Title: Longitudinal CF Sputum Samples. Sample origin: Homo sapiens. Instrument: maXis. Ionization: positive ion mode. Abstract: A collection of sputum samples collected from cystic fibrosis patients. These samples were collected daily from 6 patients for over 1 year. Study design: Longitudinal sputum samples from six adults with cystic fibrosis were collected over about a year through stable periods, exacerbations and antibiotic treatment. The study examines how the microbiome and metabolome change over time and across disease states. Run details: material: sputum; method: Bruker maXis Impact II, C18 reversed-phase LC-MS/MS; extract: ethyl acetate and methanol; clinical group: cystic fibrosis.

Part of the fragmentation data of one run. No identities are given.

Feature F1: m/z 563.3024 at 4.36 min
mz,intensity
251.1486,100
120.0771,84
548.2838,60
223.1531,54
549.2868,33
419.2350,32
205.1156,25
298.1406,24
169.0938,21
445.2102,21
520.2877,20
129.0947,18
141.1012,17
159.0841,17
268.1632,17
224.1509,15
534.2832,15
476.2594,15
252.1522,15
405.2274,15
279.1671,15
249.1204,14

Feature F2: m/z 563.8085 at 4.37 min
mz,intensity
251.1459,100
548.2812,99
120.0770,92
223.1513,70
419.2345,37
298.1379,37
445.2101,33
169.0938,32
86.0906,31
110.0669,31
312.1517,30
205.1144,30
129.0992,27
254.1586,26
373.2327,24
221.1264,23
549.2838,23
405.2216,22
252.1510,22
197.1272,20
173.1263,19
476.2610,19

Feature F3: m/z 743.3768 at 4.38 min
mz,intensity
743.3757,100
741.6265,54
741.3897,39
215.1380,35
136.0691,16
741.7294,16
741.0723,13
201.1133,12
143.1138,12
714.1524,12
612.2896,11
566.2982,10
229.1512,10
732.3966,9
246.0815,9
736.0613,9
158.1327,9
740.7072,9
739.3547,9
645.1187,8
722.9380,8
157.0953,8

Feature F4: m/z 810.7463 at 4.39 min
mz,intensity
684.3883,100
807.1522,46
475.2665,41
571.3082,39
808.6989,36
553.2894,35
806.6528,35
810.7374,31
806.9226,28
374.2317,27
808.9266,26
802.9202,25
712.5526,25
679.3368,24
806.8365,23
803.1870,23
807.4005,23
649.4979,23
808.4540,22
251.1539,22
590.8031,21
807.0569,21

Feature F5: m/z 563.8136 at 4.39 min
mz,intensity
251.1489,100
120.0763,75
548.2830,62
110.0661,59
397.2411,51
312.1540,44
173.1259,44
302.1714,42
169.0907,35
254.1583,34
342.6980,34
197.1260,33
294.1429,28
86.0903,27
225.1176,27
129.0980,26
419.2312,24
159.0741,22
351.6996,22
405.2240,22
118.0830,22
373.2388,21

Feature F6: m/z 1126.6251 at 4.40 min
mz,intensity
1126.6230,100
1122.6213,5
1009.0312,4
366.1391,4
1124.5033,4
919.1571,4
781.1127,4
1099.4603,4
730.3151,4
1090.2461,3
425.0475,3
556.3093,3
342.1928,3
1043.7697,3
209.0706,3
616.2614,3
634.2621,3
1076.2850,3
325.2290,3
1123.6307,3
205.0881,3
717.3879,3

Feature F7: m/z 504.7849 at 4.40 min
mz,intensity
173.1246,100
159.1105,45
120.0756,40
244.1265,33
270.1404,29
143.0745,26
129.1003,24
261.1543,23
339.2020,21
226.1174,20
391.1938,20
201.1188,20
175.1113,18
136.0763,17
414.2331,16
466.2695,14
476.2848,13
315.1913,13
456.7047,13
288.1537,13
456.2466,12
484.2856,12

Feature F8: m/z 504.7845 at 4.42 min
mz,intensity
173.1263,100
159.1096,40
270.1423,35
129.0977,30
201.1199,28
189.0846,21
187.1043,19
244.1279,19
288.1542,15
391.1972,15
384.2220,14
484.2830,14
476.2933,13
174.1274,12
433.7550,12
161.0881,11
261.1561,11
466.2714,11
444.2385,10
357.1768,10
175.1176,10
120.0757,10

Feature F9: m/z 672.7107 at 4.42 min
mz,intensity
672.7089,100
654.3575,15
553.3124,5
173.1260,5
244.1250,5
566.3089,4
655.3533,4
201.1211,4
557.2989,4
528.2991,3
656.3575,3
605.6732,3
384.2186,3
606.0046,3
667.0525,3
621.3469,3
615.8396,3
625.3441,2
226.1187,2
516.2876,2
616.3367,2
566.8202,2

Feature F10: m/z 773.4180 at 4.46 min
mz,intensity
773.4202,100
159.0862,64
475.2499,57
503.7619,48
568.2770,46
446.2578,38
439.7343,37
739.8589,36
329.1522,34
475.7465,32
129.0999,32
568.7845,32
440.2378,31
739.3625,29
248.1560,27
436.2292,22
115.0824,22
663.3694,22
187.0867,21
757.1273,21
425.7397,20
613.3511,20

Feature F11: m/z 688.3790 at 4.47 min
mz,intensity
417.7145,100
136.0710,76
614.8562,68
418.2121,60
483.7862,56
499.2450,29
533.3227,28
551.2935,25
533.8210,24
484.2905,23
434.2534,20
499.7473,17
420.2613,17
315.1297,15
235.1461,15
500.2478,14
377.7142,13
120.0767,13
484.7898,13
552.2895,13
86.0898,13
256.1427,12

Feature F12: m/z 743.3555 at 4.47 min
mz,intensity
743.3510,100
279.1667,28
741.4182,28
615.8410,27
677.8110,26
566.3049,26
478.1903,22
678.3051,22
740.9088,22
650.3243,21
539.2548,21
650.8207,18
557.2988,18
696.3585,17
136.0699,16
664.3082,15
120.0756,15
695.3633,14
625.3398,13
557.8010,12
450.1942,11
681.3850,11

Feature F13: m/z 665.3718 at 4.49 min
mz,intensity
173.1248,100
201.1211,48
428.2844,39
591.3481,31
288.1520,14
592.3537,13
665.3656,12
174.1265,9
136.0715,9
429.2877,9
260.1962,7
147.1075,7
86.0903,6
645.3421,6
169.0957,6
589.3046,6
588.7929,6
659.0385,6
659.3683,6
202.1238,5
270.1403,5
579.7886,5

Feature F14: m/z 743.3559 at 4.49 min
mz,intensity
743.3530,100
741.3869,46
677.8020,40
678.3065,29
136.0694,25
615.8328,25
279.1679,22
741.6216,21
741.1266,20
740.8922,20
118.0824,18
575.3000,17
566.3050,16
557.3620,15
120.0764,15
129.0988,15
213.1598,15
616.8431,14
679.3397,14
594.3136,14
557.7960,13
442.2561,13

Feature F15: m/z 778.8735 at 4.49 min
mz,intensity
778.8766,100
775.6436,57
775.3826,41
775.1363,29
774.8906,24
258.1052,20
713.3301,18
279.1695,17
566.3157,16
549.2264,16
280.1618,15
574.2797,15
229.1548,13
120.0751,13
699.8397,11
159.0851,11
776.6489,10
776.1474,10
535.8082,9
362.1026,9
439.7275,9
267.1206,9

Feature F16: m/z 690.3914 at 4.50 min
mz,intensity
615.8408,100
557.2961,73
566.3068,60
616.3463,56
201.1211,56
690.3976,46
625.3419,43
419.2484,41
624.8403,36
231.1678,35
557.7986,34
566.8050,32
472.7685,30
417.7173,28
173.1266,27
575.3115,26
481.2681,25
616.8550,25
567.3054,24
482.2725,23
610.8350,23
533.3177,19

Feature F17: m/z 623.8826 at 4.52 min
mz,intensity
622.0290,100
187.1427,20
215.1368,11
136.0712,5
295.1402,4
185.1605,4
102.0490,4
447.2714,3
132.1034,3
498.2415,3
188.1405,3
226.1142,3
116.0485,2
548.3372,2
394.1645,2
337.0960,2
514.6880,2
546.2983,2
463.2640,2
609.3470,2
159.0891,2
129.1020,2

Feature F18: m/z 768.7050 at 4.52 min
mz,intensity
768.7053,100
120.0773,17
727.7288,11
173.1268,10
231.1732,10
344.1435,10
313.1484,9
766.0642,9
159.0901,8
713.8847,7
652.0283,7
558.0382,7
730.7644,7
726.0272,7
665.3872,7
766.4161,6
766.1351,6
464.7543,6
599.3322,6
401.2331,6
556.6042,6
399.7489,6

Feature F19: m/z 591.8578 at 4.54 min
mz,intensity
177.0846,100
442.2620,44
500.3127,42
242.1447,30
570.3195,30
201.1233,29
120.0755,27
211.1368,25
201.0859,21
552.3067,20
503.8180,20
324.2175,20
535.2983,18
370.2176,17
529.8093,17
228.1353,16
159.0857,15
341.2201,14
589.3425,14
411.2685,13
263.1304,13
229.1131,12

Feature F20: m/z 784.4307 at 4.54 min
mz,intensity
784.4339,100
207.0950,59
775.4186,48
320.1780,40
681.3851,36
615.8331,35
731.9218,35
624.8553,30
616.3445,27
558.3035,25
607.3243,23
732.4182,20
732.9127,20
704.3981,19
781.3896,19
776.9369,19
418.2176,19
120.0771,18
626.3471,18
777.6404,17
681.8824,17
314.2127,15

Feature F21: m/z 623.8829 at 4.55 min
mz,intensity
622.0311,100
247.1083,14
185.1652,4
328.1794,4
187.1381,4
398.2291,3
136.0728,3
211.1402,3
447.2716,3
120.0768,3
564.9270,3
182.0770,3
377.9619,2
213.1569,2
317.1818,2
456.2532,2
558.0088,2
173.1285,2
468.7443,2
129.0997,2
263.1394,2
215.1399,2

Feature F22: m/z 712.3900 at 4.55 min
mz,intensity
382.1737,100
495.2578,54
136.0701,53
120.0764,39
594.3228,35
595.3283,33
235.1019,30
496.2611,30
211.1781,23
417.7122,23
187.0670,22
654.3337,20
300.1850,20
613.3176,18
159.0723,18
229.1546,18
418.7364,16
137.0735,16
213.1584,15
498.7692,15
292.1310,15
695.3711,14

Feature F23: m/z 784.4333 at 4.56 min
mz,intensity
784.4345,100
320.1816,53
207.0994,46
775.9387,33
607.3270,33
615.8353,29
681.8824,26
782.6630,23
732.9176,22
302.1685,20
557.2921,18
420.2516,18
775.4552,18
616.8379,17
731.9172,15
782.3914,15
401.2375,15
667.3762,15
215.1365,15
625.3381,14
557.8026,14
616.3347,14

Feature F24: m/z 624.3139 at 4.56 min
mz,intensity
622.0289,100
247.1059,15
187.1366,4
213.1553,4
248.1112,4
132.1016,4
571.3345,4
120.0797,4
185.1570,4
226.1168,3
229.1152,3
619.3248,3
233.1640,3
621.1936,3
110.0673,3
136.0733,3
279.1319,3
501.2220,3
343.2029,3
339.2088,3
573.3105,3
446.2722,2

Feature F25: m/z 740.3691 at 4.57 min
mz,intensity
333.1190,100
740.3621,82
246.0896,80
215.1379,64
690.3782,46
318.1595,45
734.3838,45
734.8583,45
677.4084,42
564.3218,39
671.3917,38
86.0905,36
579.2643,35
480.1830,33
682.7524,32
710.7952,31
640.8583,30
369.7083,29
738.5922,29
226.1211,28
715.1696,28
725.3391,28

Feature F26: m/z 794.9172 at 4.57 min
mz,intensity
794.9135,100
187.1409,47
569.3765,35
568.3709,19
455.2846,19
701.8856,17
229.1591,17
566.3341,13
626.2602,13
789.5645,13
775.6821,13
588.7913,12
216.1427,12
671.6067,11
790.3306,11
702.9065,11
603.4222,11
778.3846,10
783.4276,10
772.3654,10
776.4045,10
649.1304,10

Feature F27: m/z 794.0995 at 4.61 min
mz,intensity
701.8870,100
702.3784,99
407.7337,88
489.2625,74
783.4149,61
783.9138,60
784.4142,55
136.0712,48
408.2430,47
645.8462,45
215.1387,43
646.3451,36
703.3937,35
533.2850,33
489.7710,33
588.8008,32
187.1413,31
645.3318,28
784.9323,28
794.1000,28
589.3003,27
727.3606,26

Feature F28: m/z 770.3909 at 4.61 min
mz,intensity
770.3936,100
417.7149,81
499.2443,54
418.2177,52
665.0312,40
136.0727,40
499.7492,38
698.0547,34
551.2980,33
737.3705,30
698.3888,26
418.7159,25
464.7329,21
665.3655,20
698.7296,19
500.7768,16
552.2844,16
548.7753,15
625.8067,15
632.3380,14
632.0047,14
187.1076,12

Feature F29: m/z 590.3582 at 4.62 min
mz,intensity
442.2662,100
341.2196,92
342.2005,83
229.1169,74
228.1298,47
441.2700,45
200.1367,32
201.1234,31
325.1873,31
509.2653,29
443.2657,29
425.2373,27
343.1977,26
280.1644,25
440.2886,24
230.1246,23
231.1621,21
185.1639,21
202.1232,20
298.1715,19
313.2268,18
492.2676,16

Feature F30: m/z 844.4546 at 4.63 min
mz,intensity
834.4209,100
417.7158,61
835.4216,59
418.2222,45
841.9218,37
136.0735,29
499.2493,25
793.7756,21
793.4466,21
760.4214,20
760.7598,20
794.1152,20
607.3112,19
499.7464,15
521.2762,15
670.0330,15
727.3901,14
842.9244,13
836.4299,13
347.1524,12
548.7797,12
837.4476,12

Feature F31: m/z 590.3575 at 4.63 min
mz,intensity
442.2639,100
341.2162,100
228.1327,59
342.2130,54
440.2876,46
509.2694,44
200.1371,42
229.1161,40
325.1823,33
212.1030,29
425.2373,27
86.0909,24
492.2404,18
280.1600,18
201.1251,18
510.2726,16
441.2693,16
185.1590,15
313.2178,13
397.2361,13
216.1266,12
183.1114,12

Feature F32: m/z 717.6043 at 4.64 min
mz,intensity
217.1135,100
120.0751,19
713.3560,15
439.7383,14
243.1347,14
237.1211,12
201.1219,11
655.6920,11
159.0875,11
701.0602,10
187.0703,10
609.0993,10
201.0816,9
344.2574,9
376.1771,9
695.1630,9
577.0195,9
712.2977,9
714.9760,9
255.1613,9
434.1801,9
518.3304,9

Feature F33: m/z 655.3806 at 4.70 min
mz,intensity
359.1742,100
442.2675,97
472.2579,90
571.3292,87
325.1846,63
212.0991,53
246.0881,50
458.2466,43
572.3318,41
360.1784,39
622.3563,35
509.2677,34
440.2875,25
510.2771,24
554.2970,23
424.2543,21
543.3345,21
455.2312,17
473.2642,16
86.0914,16
345.2071,16
623.3563,15

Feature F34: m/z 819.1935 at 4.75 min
mz,intensity
417.7145,100
136.0712,61
251.1456,59
759.4166,40
499.2506,38
86.0906,32
617.9951,30
759.7520,29
694.0452,28
726.3997,28
816.4030,26
418.2193,24
549.2677,22
814.1190,21
726.7374,21
737.3771,20
728.3679,18
693.3892,18
263.1340,18
223.1525,17
556.7953,17
613.6871,17

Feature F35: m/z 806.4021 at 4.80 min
mz,intensity
806.3997,100
263.1318,5
201.1174,4
751.9877,4
665.3515,4
627.5260,4
406.2234,4
595.3369,4
802.2451,4
749.4194,4
396.2257,3
709.1054,3
120.0740,3
686.8925,3
780.8779,3
796.0072,3
636.9382,3
758.8915,3
708.6340,3
694.1360,3
759.0312,3
790.3900,3

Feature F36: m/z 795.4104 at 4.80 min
mz,intensity
795.4133,100
755.6942,11
626.3459,11
136.0698,10
398.9917,10
732.1643,10
789.0676,10
766.4236,9
677.3053,9
589.0257,8
720.0683,8
791.4222,8
698.3326,8
228.1869,8
607.5605,8
745.8248,8
508.1364,8
697.3385,8
404.7290,8
86.0887,7
604.6939,7
733.4315,7

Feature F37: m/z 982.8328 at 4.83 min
mz,intensity
982.8336,100
274.0955,17
892.9776,10
275.0904,10
366.1346,9
866.7690,8
204.0816,8
834.0259,8
808.8163,8
955.9993,8
296.1184,7
921.9995,7
964.8666,7
117.0367,7
934.2582,7
673.3309,7
850.6679,7
978.7840,7
979.2550,7
922.9906,7
963.5968,7
681.4592,7

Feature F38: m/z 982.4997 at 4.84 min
mz,intensity
982.4928,100
292.1080,36
366.1463,17
274.0905,17
238.0650,17
978.5446,12
979.2700,12
980.1481,10
519.2966,10
941.4540,10
84.0391,10
927.4098,10
922.0482,9
734.3289,9
893.7416,9
324.1820,9
351.1847,9
187.1487,9
874.4370,9
980.9684,9
811.2217,8
294.1107,8

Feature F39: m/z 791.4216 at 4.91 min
mz,intensity
605.5495,100
791.4144,77
129.1003,20
221.1038,19
789.7498,18
499.2550,18
739.3904,18
789.3972,17
136.0735,16
761.4128,16
606.5437,14
761.8909,14
784.4457,14
120.0742,14
761.1459,14
120.0618,13
789.1368,13
742.9072,13
648.0133,12
642.6595,12
596.7823,12
574.8926,12

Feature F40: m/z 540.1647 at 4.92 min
mz,intensity
540.1615,100
333.0873,49
160.0372,32
334.0913,18
334.1201,15
106.0619,13
160.0835,12
449.1911,12
324.1269,10
146.0573,10
187.1045,10
538.0258,9
391.1400,9
208.1074,9
413.1557,8
492.2742,8
213.1061,8
223.1086,8
445.5337,8
385.1815,8
383.1494,7
527.3515,7

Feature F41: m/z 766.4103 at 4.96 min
mz,intensity
766.4091,100
129.1041,23
701.4241,15
692.5916,14
663.6985,14
260.1458,13
670.8556,12
760.9148,12
670.3777,12
565.1500,11
610.0077,11
272.1219,11
736.3802,11
594.3123,11
591.2670,11
699.1432,11
454.7190,10
724.1312,10
755.8623,10
312.1829,10
159.0875,10
668.3229,9

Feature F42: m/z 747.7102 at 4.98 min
mz,intensity
747.7098,100
246.0882,79
333.1232,22
104.0476,21
742.0329,18
741.6965,17
480.1896,12
463.1746,12
703.3685,11
579.2614,11
229.0626,11
452.1982,10
717.3871,10
435.1711,9
660.3466,9
742.3719,9
334.1248,9
660.8492,8
522.7983,8
247.0905,8
717.4261,8
218.0918,8

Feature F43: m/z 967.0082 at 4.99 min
mz,intensity
967.0103,100
588.3712,31
884.4615,11
588.4262,10
959.8865,10
892.3783,10
676.2922,10
461.3098,10
253.1155,9
962.4758,9
697.3712,9
845.7693,9
589.3736,9
929.2529,8
793.4410,8
364.1629,8
836.8414,8
583.3353,8
815.4108,8
288.9918,8
846.9463,8
847.9175,8

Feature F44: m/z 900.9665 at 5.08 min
mz,intensity
253.1144,100
673.3228,72
136.0722,69
672.8266,58
166.0833,58
698.7282,53
698.3887,46
665.0335,45
673.8195,43
752.7440,39
699.0613,37
753.0751,32
698.0565,30
753.4064,25
364.1414,25
754.8498,25
665.3634,23
382.1568,23
754.3597,23
753.4489,21
890.9644,18
137.0736,17

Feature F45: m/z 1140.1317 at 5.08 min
mz,intensity
1140.1294,100
1137.0256,13
1138.0386,12
1137.5265,12
1138.5369,11
1126.9303,10
966.4842,9
401.2058,8
143.0477,7
1094.1663,7
916.8109,7
1136.5143,7
1011.5577,6
945.9863,6
1076.7355,6
1022.9808,6
680.3173,6
1005.1447,5
1003.7992,5
1026.7802,5
1066.6382,5
993.6920,5

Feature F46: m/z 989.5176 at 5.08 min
mz,intensity
401.1977,100
502.2463,49
161.0887,33
402.2125,27
213.0857,20
284.1199,16
985.8011,16
705.3928,15
986.4728,15
985.4626,13
935.5020,13
503.2453,13
965.3136,12
965.7054,12
854.4669,12
589.2798,11
755.7630,11
874.4091,11
646.8604,11
644.0092,11
868.2078,10
926.8247,10

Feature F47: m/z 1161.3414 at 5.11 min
mz,intensity
302.1337,100
403.1814,44
490.2163,21
401.2049,20
303.1318,19
775.3484,12
1071.7551,12
389.1646,11
491.2237,11
1036.3784,11
548.2661,10
1137.5717,9
1127.0715,9
793.1053,8
1083.0757,8
483.2998,8
260.1250,8
468.2614,8
1158.1663,8
472.3490,8
910.4456,8
752.5159,8

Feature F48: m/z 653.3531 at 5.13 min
mz,intensity
233.1293,100
653.3588,51
637.3448,50
511.7863,39
231.0961,33
637.8507,33
261.1292,31
637.0897,29
132.0963,28
86.0910,25
637.6198,25
129.1007,23
169.1301,20
234.1320,19
619.3351,18
410.2349,17
614.8257,17
514.2835,16
215.1346,15
197.1236,15
597.5915,14
499.2669,14

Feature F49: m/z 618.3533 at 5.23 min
mz,intensity
231.1668,100
213.1557,54
86.0914,39
519.2175,35
185.1575,34
132.0976,29
405.2007,26
503.7692,24
232.1688,22
504.2771,22
234.1187,21
446.7199,18
418.9276,18
503.2798,18
553.3145,17
373.1466,17
344.2566,16
559.6224,16
406.1819,16
595.1436,15
440.9778,15
384.6644,15

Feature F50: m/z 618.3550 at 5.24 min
mz,intensity
231.1715,100
213.1547,52
234.1222,51
503.2785,51
446.7268,49
132.0970,42
120.0765,40
390.1755,38
214.1615,37
519.2169,33
393.3033,32
504.2688,29
519.2412,26
594.9048,25
618.3601,25
86.0979,24
531.0040,24
479.0368,24
185.1626,23
309.1778,23
447.2426,23
554.3177,22

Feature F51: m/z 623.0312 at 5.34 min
mz,intensity
623.0285,100
540.0052,71
477.9903,51
558.0179,22
247.9277,21
559.0249,15
169.9946,15
382.0574,13
468.9474,13
397.2169,13
188.0920,13
119.0413,12
175.1138,12
131.9509,12
322.1838,11
199.0990,11
484.2826,11
129.0948,10
561.5854,10
579.2767,10
508.2422,10
217.1346,10

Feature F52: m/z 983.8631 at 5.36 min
mz,intensity
983.8650,100
576.3192,59
689.3922,46
161.0860,43
788.4709,38
577.3254,32
690.4117,29
930.5041,24
901.5486,24
448.2256,23
401.2047,22
967.9856,21
954.5297,21
162.0928,16
317.1781,15
954.1595,15
954.4835,15
954.8278,14
968.4813,13
902.5630,13
407.1719,11
930.8430,10

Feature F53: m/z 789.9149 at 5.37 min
mz,intensity
605.5470,100
603.5357,37
606.5521,32
789.9041,18
604.5416,12
607.5535,10
723.8684,7
785.6552,6
679.1153,6
751.7127,5
778.6744,5
543.5401,5
384.1798,5
215.1348,5
784.7603,5
86.0902,4
340.0883,4
757.6651,4
330.1814,4
786.9923,4
200.0998,4
570.8215,4

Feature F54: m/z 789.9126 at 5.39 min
mz,intensity
605.5511,100
603.5299,21
110.0674,16
187.1399,15
606.5538,13
184.0735,9
209.1385,8
227.1102,8
201.0908,7
159.0845,6
339.2860,6
273.9463,6
86.0905,6
627.8566,6
670.8565,6
604.5242,6
632.3209,5
227.1715,5
312.1895,5
752.8689,5
433.6858,5
441.2604,5

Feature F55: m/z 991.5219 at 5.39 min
mz,intensity
401.2043,100
502.2449,33
589.2814,25
284.1237,18
213.0821,14
503.2431,13
874.4005,11
802.0858,11
402.2125,10
415.2278,10
933.4998,10
303.1431,9
898.0558,9
978.4969,9
974.5526,9
576.7909,8
983.2669,8
586.3248,8
835.7839,8
701.0530,8
590.2770,8
767.1352,8

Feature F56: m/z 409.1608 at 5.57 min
mz,intensity
190.0478,100
172.0369,62
409.1617,13
335.1356,12
95.0902,9
168.0324,9
268.8534,8
407.2073,8
115.0334,8
109.0582,7
225.0322,7
337.2285,7
149.0160,7
154.9352,7
268.9447,6
178.0635,6
232.1045,6
237.1851,6
306.9612,6
337.1196,6
338.1409,6
347.0258,6

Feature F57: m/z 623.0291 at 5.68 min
mz,intensity
623.0264,100
540.0047,72
477.9946,26
558.0062,20
455.9776,18
520.0118,16
617.8405,14
353.2076,14
253.1470,14
84.0735,14
365.1296,14
462.1994,13
202.1148,13
212.9378,13
412.2351,13
470.2611,13
341.0184,13
413.9683,13
378.6593,12
547.7874,12
143.0762,12
373.9707,12

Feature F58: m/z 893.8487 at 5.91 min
mz,intensity
229.1535,100
827.5274,15
623.3710,14
868.5046,13
342.2428,12
508.7868,12
641.3632,11
810.2751,11
159.0888,10
470.2233,10
136.0942,10
305.1778,10
341.2150,9
631.8600,9
710.4125,9
668.3704,9
890.9796,9
421.3903,9
855.9454,8
754.7722,8
344.1789,8
771.7886,8

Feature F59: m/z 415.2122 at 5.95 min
mz,intensity
119.0809,100
135.0788,20
107.0828,18
120.0815,17
108.0852,11
312.1815,10
241.9674,10
214.9919,8
284.1107,8
324.0349,8
304.9176,8
105.0632,7
292.9690,7
136.9263,7
117.0732,7
282.9750,7
246.8952,6
125.0653,6
154.9369,6
347.1949,5
337.1937,5
345.2228,5

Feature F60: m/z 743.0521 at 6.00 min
mz,intensity
437.1931,100
184.0739,42
438.1928,22
120.0802,20
286.1778,20
604.5381,19
603.5225,16
605.5400,15
659.7874,14
267.1152,14
723.4198,13
601.5168,13
295.1107,12
275.1444,12
134.9990,11
325.1309,11
536.2543,11
228.1640,11
683.0178,11
689.8559,11
673.7827,10
297.1746,10

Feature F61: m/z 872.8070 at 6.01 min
mz,intensity
343.1968,100
872.8013,44
215.1367,40
462.2502,35
790.0883,32
306.1470,32
187.1416,27
833.7815,26
834.1125,23
789.7606,22
790.7684,20
722.3952,20
790.4310,19
801.4283,19
793.4470,19
833.4407,18
101.0655,16
794.4639,14
455.1667,14
570.2964,13
344.2027,12
249.1239,12

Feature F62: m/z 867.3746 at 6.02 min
mz,intensity
453.1636,100
454.1663,28
455.1754,16
437.1963,11
789.7556,11
286.1698,11
605.5391,9
438.2014,9
606.5652,8
249.1258,7
603.5363,6
404.1892,6
387.1759,6
833.4476,6
719.8806,6
789.0507,5
703.4222,5
315.2029,5
387.2244,5
761.1733,5
837.0031,5
604.5154,5

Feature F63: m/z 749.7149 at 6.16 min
mz,intensity
249.1571,100
184.0720,83
277.1544,62
136.0742,45
749.7194,43
250.1630,32
437.1907,32
361.2707,30
746.6029,30
419.2190,23
348.1917,21
606.5673,19
420.2330,15
611.5406,14
558.3179,12
605.5441,12
518.2982,12
735.7808,12
496.9573,11
403.0177,10
742.6811,10
356.1402,9
